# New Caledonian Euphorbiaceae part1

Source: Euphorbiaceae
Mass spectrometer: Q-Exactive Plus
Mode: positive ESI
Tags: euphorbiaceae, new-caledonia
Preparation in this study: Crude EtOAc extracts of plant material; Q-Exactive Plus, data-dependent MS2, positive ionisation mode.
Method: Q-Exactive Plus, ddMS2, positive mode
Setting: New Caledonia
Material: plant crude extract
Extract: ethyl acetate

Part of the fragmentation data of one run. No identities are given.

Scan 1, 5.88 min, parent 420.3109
strong [above 25% of base peak]: 96.081	142.086
weak [below 25%]: 55.055	63.983	69.070	97.084	114.092	160.097

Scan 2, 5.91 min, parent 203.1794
strong [above 25% of base peak]: 95.086	105.070	107.086	109.101	119.086	133.101	147.117	161.132	203.179
weak [below 25%]: 81.070

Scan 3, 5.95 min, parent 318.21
strong [above 25% of base peak]: 318.211
weak [below 25%]: 53.064	60.045	107.086	109.101

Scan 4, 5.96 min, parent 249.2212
strong [above 25% of base peak]: 55.055	67.055	69.070	81.034	81.070	93.070	95.050	95.086	151.112	249.221

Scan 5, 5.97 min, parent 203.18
strong [above 25% of base peak]: 81.070	95.086	105.070	107.086	109.101	119.086	133.101	147.117	161.132	203.179

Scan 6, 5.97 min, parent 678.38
strong [above 25% of base peak]: 515.319	516.322	678.375
weak [below 25%]: 347.095	517.325

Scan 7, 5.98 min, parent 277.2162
strong [above 25% of base peak]: 67.055	69.071	79.055	81.034	81.070	93.070	95.050	95.086	107.086	277.216

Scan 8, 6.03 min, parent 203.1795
strong [above 25% of base peak]: 81.070	95.086	105.070	107.086	109.101	119.086	133.101	147.117	161.132	203.179

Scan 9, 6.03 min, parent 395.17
strong [above 25% of base peak]: 98.097	311.117
weak [below 25%]: 182.154	312.120

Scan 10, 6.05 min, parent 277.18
strong [above 25% of base peak]: 79.055	81.070	93.070	107.086	137.060
weak [below 25%]: 67.055	69.070	95.086	121.101	135.117

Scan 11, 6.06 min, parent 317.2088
strong [above 25% of base peak]: 317.208
weak [below 25%]: 111.883	196.974	219.990

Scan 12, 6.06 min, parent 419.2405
strong [above 25% of base peak]: 317.172	318.176
weak [below 25%]: 137.060	235.976	319.179	335.183

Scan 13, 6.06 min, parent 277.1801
strong [above 25% of base peak]: 81.070	93.070	137.060
weak [below 25%]: 67.055	69.070	79.055	95.086	107.086	111.044	138.063

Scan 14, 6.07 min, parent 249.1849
strong [above 25% of base peak]: 137.060
weak [below 25%]: 69.070	81.070	95.086	111.044	121.101	147.117	161.096	175.112	203.179

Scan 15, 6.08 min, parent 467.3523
strong [above 25% of base peak]: 95.086	119.086	121.101	133.101	175.148	187.148	189.164	201.164	213.163	215.179

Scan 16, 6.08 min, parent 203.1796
strong [above 25% of base peak]: 81.070	95.086	105.070	107.086	109.101	119.086	133.101	147.117	161.132	203.179

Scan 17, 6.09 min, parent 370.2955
strong [above 25% of base peak]: 84.045	86.060	88.076	98.060	116.071	352.284
weak [below 25%]: 100.076	102.055	304.263	322.274

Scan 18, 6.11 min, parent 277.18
strong [above 25% of base peak]: 81.070	93.070	137.060
weak [below 25%]: 67.055	69.070	79.055	95.086	107.086	121.101	135.117

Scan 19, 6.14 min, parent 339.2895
strong [above 25% of base peak]: 55.055	57.034	57.071	67.055	69.070	81.070	83.086	95.086	97.102	121.101

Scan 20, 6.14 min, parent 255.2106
strong [above 25% of base peak]: 95.086	105.070	145.101	159.117	175.148	199.148	255.211
weak [below 25%]: 81.070	119.086	157.101

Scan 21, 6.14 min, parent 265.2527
strong [above 25% of base peak]: 55.055	67.055	69.070	81.070	83.086	95.086	97.102	109.101	121.101	135.117

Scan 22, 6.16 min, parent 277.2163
strong [above 25% of base peak]: 67.055	79.055	81.070	93.070	95.086	107.086	109.101	121.101	135.117	137.060

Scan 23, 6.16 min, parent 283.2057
strong [above 25% of base peak]: 57.071	69.070	83.086	95.086	105.070	109.101	131.085	145.101	157.101	283.205

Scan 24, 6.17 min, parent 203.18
strong [above 25% of base peak]: 81.070	95.086	105.070	107.086	109.101	119.086	133.101	147.117	161.132	203.179

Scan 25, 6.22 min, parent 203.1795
strong [above 25% of base peak]: 81.070	95.086	105.070	107.086	109.101	119.086	133.101	147.117	203.179
weak [below 25%]: 161.132

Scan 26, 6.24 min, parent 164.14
strong [above 25% of base peak]: 113.964	164.143
weak [below 25%]: 72.938	90.948	107.086	131.974	140.984

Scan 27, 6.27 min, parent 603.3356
strong [above 25% of base peak]: 203.052	423.271	441.282
weak [below 25%]: 424.275	442.285

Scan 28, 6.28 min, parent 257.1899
strong [above 25% of base peak]: 123.080	133.101	257.190
weak [below 25%]: 91.054	93.070	105.070	134.104	137.096	147.117	161.096

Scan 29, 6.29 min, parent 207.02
strong [above 25% of base peak]: 115.964	133.975
weak [below 25%]: 81.070	95.086	121.101	122.105	149.132	150.136	184.002

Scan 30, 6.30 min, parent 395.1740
strong [above 25% of base peak]: 98.097	311.117
weak [below 25%]: 174.990	182.154	189.006	191.000	312.120

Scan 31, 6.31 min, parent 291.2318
strong [above 25% of base peak]: 67.055	79.055	81.070	93.070	95.086	107.086	121.101	135.117	149.132
weak [below 25%]: 109.101

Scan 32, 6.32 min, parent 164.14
strong [above 25% of base peak]: 113.964	164.143
weak [below 25%]: 72.938	81.070	90.948	107.086	131.974

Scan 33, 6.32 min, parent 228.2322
strong [above 25% of base peak]: 228.232
weak [below 25%]: 57.071	69.070	71.086	74.061	83.086	88.076	102.092	109.101	116.107

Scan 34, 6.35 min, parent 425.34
strong [above 25% of base peak]: 67.055	81.070	95.086	97.029	109.101	123.117	137.132
weak [below 25%]: 69.070	107.086	121.101

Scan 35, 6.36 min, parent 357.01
strong [above 25% of base peak]: 357.010
weak [below 25%]: 95.086	115.964	268.995	313.992	320.043	322.043	340.993	341.987	342.991

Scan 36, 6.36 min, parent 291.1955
strong [above 25% of base peak]: 137.060
weak [below 25%]: 81.070	95.086	107.086	109.065	111.044	138.063	147.117	161.096

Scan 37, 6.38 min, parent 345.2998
strong [above 25% of base peak]: 57.071	71.086	81.070	85.102	95.086	109.101
weak [below 25%]: 67.055	69.070	83.086	97.101

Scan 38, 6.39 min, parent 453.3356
strong [above 25% of base peak]: 95.086	121.101	175.148	189.164	453.336
weak [below 25%]: 81.070	105.070	119.086	187.148	435.325

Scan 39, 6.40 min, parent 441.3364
strong [above 25% of base peak]: 81.070	95.086	107.086	109.101	121.101	123.117	133.101	135.117	137.132	187.148

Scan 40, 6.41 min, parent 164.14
strong [above 25% of base peak]: 113.964	164.143
weak [below 25%]: 72.938	90.948	131.974

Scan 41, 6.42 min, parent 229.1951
strong [above 25% of base peak]: 173.132	229.195
weak [below 25%]: 81.070	93.070	95.086	105.070	133.101	135.117	147.117	149.132

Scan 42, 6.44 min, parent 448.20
strong [above 25% of base peak]: 345.136
weak [below 25%]: 95.086	297.116	317.105	327.126	343.120	346.140	363.145	407.173	425.183

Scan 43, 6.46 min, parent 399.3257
strong [above 25% of base peak]: 81.070	95.086	109.101	123.117	137.132
weak [below 25%]: 121.101	135.117	147.117	149.132	175.148

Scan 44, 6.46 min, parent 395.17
strong [above 25% of base peak]: 98.097	311.117
weak [below 25%]: 81.070	95.086	99.100	182.154	312.120

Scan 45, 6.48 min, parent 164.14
strong [above 25% of base peak]: 113.964	164.143
weak [below 25%]: 72.938	90.948	107.086	131.974

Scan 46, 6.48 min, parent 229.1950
strong [above 25% of base peak]: 173.132	229.195
weak [below 25%]: 81.070	93.070	95.086	105.070	133.101	135.117	147.117	187.148

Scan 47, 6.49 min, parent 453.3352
strong [above 25% of base peak]: 81.070	95.086	107.086	109.101	119.086	121.101	133.101	189.164	201.164	453.339

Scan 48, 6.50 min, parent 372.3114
strong [above 25% of base peak]: 84.045	88.076	98.060	116.071	283.263	306.279	324.289	354.301
weak [below 25%]: 81.070	86.060

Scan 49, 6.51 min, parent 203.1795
strong [above 25% of base peak]: 95.086	105.070	107.086	109.101	119.086	121.101	133.101	147.117	161.132	203.179

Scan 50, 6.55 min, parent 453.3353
strong [above 25% of base peak]: 95.086	453.336
weak [below 25%]: 81.070	93.070	107.086	109.102	119.086	121.101	133.102	189.164

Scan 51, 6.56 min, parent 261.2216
strong [above 25% of base peak]: 79.055	81.070	93.070	95.086	107.086	121.101	135.117	149.132	243.211	261.221

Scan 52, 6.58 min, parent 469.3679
strong [above 25% of base peak]: 81.070	95.086	109.101	123.117	137.132
weak [below 25%]: 69.070	121.101	135.117	213.164	437.302

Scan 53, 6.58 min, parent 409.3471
strong [above 25% of base peak]: 81.070	95.086	107.086	109.101	121.101	135.117	137.132	147.117	149.132	191.179

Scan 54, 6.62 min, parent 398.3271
strong [above 25% of base peak]: 96.081	142.086
weak [below 25%]: 55.055	69.070	114.092	160.097

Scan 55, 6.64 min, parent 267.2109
strong [above 25% of base peak]: 105.070	211.148	267.211
weak [below 25%]: 81.070	95.086	119.086	149.132	157.101	159.117	197.132

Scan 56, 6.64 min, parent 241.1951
strong [above 25% of base peak]: 105.070	185.132	241.195
weak [below 25%]: 81.070	131.086	145.101	147.117	159.117	161.132	199.148

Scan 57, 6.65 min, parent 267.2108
strong [above 25% of base peak]: 81.070	105.070	119.086	149.132	211.148	267.211
weak [below 25%]: 93.070	95.086	157.101	159.117

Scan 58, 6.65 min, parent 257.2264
strong [above 25% of base peak]: 81.070	95.086	105.070	107.086	109.101	149.132	161.132	187.148	201.164	257.226

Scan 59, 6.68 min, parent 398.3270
strong [above 25% of base peak]: 96.081	142.086
weak [below 25%]: 55.055	69.070	81.070	95.086	107.086	109.101	114.092	160.097

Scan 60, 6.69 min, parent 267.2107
strong [above 25% of base peak]: 105.070	211.148	267.210
weak [below 25%]: 81.070	93.070	95.086	107.086	149.132	157.101	159.116
